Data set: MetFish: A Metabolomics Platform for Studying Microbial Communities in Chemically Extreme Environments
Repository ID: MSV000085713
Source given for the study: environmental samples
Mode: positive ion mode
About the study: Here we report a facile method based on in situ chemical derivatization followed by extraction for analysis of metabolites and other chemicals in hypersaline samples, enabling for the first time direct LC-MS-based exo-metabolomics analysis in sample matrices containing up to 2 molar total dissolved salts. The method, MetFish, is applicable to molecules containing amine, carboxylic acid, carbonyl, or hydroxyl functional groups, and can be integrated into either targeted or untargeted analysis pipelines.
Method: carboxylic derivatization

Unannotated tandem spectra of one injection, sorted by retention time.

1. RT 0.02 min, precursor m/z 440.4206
86.097|2, 129.102|13, 174.160|3
324.326|100, 325.328|8, 369.384|44
370.387|5

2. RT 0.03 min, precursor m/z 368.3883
62.918|2, 130.159|3, 216.003|2
309.089|2, 312.325|2, 324.325|25
368.388|100

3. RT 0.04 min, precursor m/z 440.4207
86.097|3, 103.123|1, 129.102|14
174.160|3, 324.326|100, 325.329|9
369.384|39, 370.387|5

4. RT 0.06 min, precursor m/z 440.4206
86.097|3, 103.123|1, 129.102|15
174.160|3, 324.326|100, 325.329|9
369.383|47, 370.387|5

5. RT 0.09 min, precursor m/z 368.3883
84.082|3, 86.097|4, 130.159|6
312.326|3, 323.233|3, 324.325|27
326.115|3, 368.388|100

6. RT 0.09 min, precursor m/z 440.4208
86.097|3, 103.123|1, 129.102|17
174.160|3, 324.326|100, 325.329|8
369.383|41, 370.385|6

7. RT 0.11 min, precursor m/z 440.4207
86.097|2, 103.123|2, 129.102|13
174.160|5, 324.326|100, 325.329|6
369.383|49, 370.386|5

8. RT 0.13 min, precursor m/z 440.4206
86.097|3, 103.123|1, 129.102|15
174.160|4, 324.326|100, 325.329|9
369.383|39, 370.387|4

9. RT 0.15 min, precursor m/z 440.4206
86.097|2, 129.102|16, 174.160|4
324.326|100, 325.329|8, 369.383|43
370.387|4

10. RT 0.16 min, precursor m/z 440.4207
86.097|2, 103.123|1, 129.102|15
174.160|3, 324.326|100, 325.330|8
369.383|41, 370.386|4

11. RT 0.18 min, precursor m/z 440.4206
86.097|3, 103.123|1, 129.102|15
174.160|3, 324.326|100, 325.329|8
369.384|49, 370.385|4

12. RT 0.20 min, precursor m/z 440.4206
86.097|3, 103.123|1, 129.102|15
174.159|2, 324.326|100, 325.329|7
369.383|43, 370.386|2

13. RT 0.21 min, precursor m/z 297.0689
63.025|3, 72.998|3, 218.084|4
233.108|30, 297.069|100

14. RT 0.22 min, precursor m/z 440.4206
86.097|3, 103.123|1, 129.102|15
174.160|4, 324.326|100, 325.329|8
369.384|40, 370.386|4

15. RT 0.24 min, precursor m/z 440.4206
86.097|3, 103.123|1, 129.102|14
174.160|3, 324.326|100, 325.329|7
369.383|44, 370.385|5

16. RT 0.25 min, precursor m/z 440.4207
86.097|2, 129.102|16, 174.160|4
324.326|100, 325.328|7, 369.383|44
370.386|5

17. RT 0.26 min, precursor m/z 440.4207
86.097|3, 103.123|3, 129.102|17
174.160|3, 324.326|100, 325.329|7
369.383|46, 370.386|5

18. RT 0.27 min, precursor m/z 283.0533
73.059|2, 98.094|2, 219.091|15
283.053|100

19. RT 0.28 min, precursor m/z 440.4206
86.097|2, 103.123|1, 129.102|16
174.160|3, 324.326|100, 325.328|8
369.383|42, 370.386|4

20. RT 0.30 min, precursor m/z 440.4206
86.097|4, 103.123|1, 129.102|18
174.160|4, 324.326|100, 325.329|9
369.383|45, 370.386|4

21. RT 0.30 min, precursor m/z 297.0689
144.010|3, 233.107|20, 266.890|3
297.069|100

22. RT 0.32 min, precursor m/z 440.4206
86.097|4, 129.102|14, 174.160|4
324.326|100, 325.329|8, 369.384|45
370.387|5

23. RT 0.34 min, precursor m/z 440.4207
62.946|1, 85.063|1, 86.097|3
129.102|13, 174.160|4, 324.326|100
325.330|8, 369.383|34, 370.385|4

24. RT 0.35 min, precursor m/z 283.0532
50.592|2, 219.091|15, 261.332|2
283.053|100

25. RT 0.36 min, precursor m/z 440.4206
78.892|1, 86.097|2, 103.123|2
129.102|17, 174.160|2, 324.326|100
325.328|8, 337.036|1, 369.384|48
370.387|2

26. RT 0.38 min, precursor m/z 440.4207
86.097|4, 103.123|1, 129.102|16
174.160|2, 204.203|1, 206.177|1
308.248|1, 324.326|100, 325.329|6
369.383|41, 370.384|1

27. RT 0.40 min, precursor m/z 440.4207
86.097|2, 100.974|1, 103.123|2
129.102|16, 174.159|4, 324.326|100
325.329|7, 369.383|45, 370.386|5

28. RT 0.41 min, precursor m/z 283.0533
70.922|2, 84.944|2, 219.091|15
283.053|100

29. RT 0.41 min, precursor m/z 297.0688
107.920|2, 109.908|2, 110.042|2
178.014|2, 218.083|8, 233.107|23
249.103|3, 274.113|2, 297.069|100

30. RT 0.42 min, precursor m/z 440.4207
75.077|2, 82.928|2, 86.097|2
103.123|2, 129.102|15, 148.039|1
157.846|2, 174.160|2, 271.999|2
324.326|100, 325.329|10, 332.161|2
369.383|56, 370.386|3
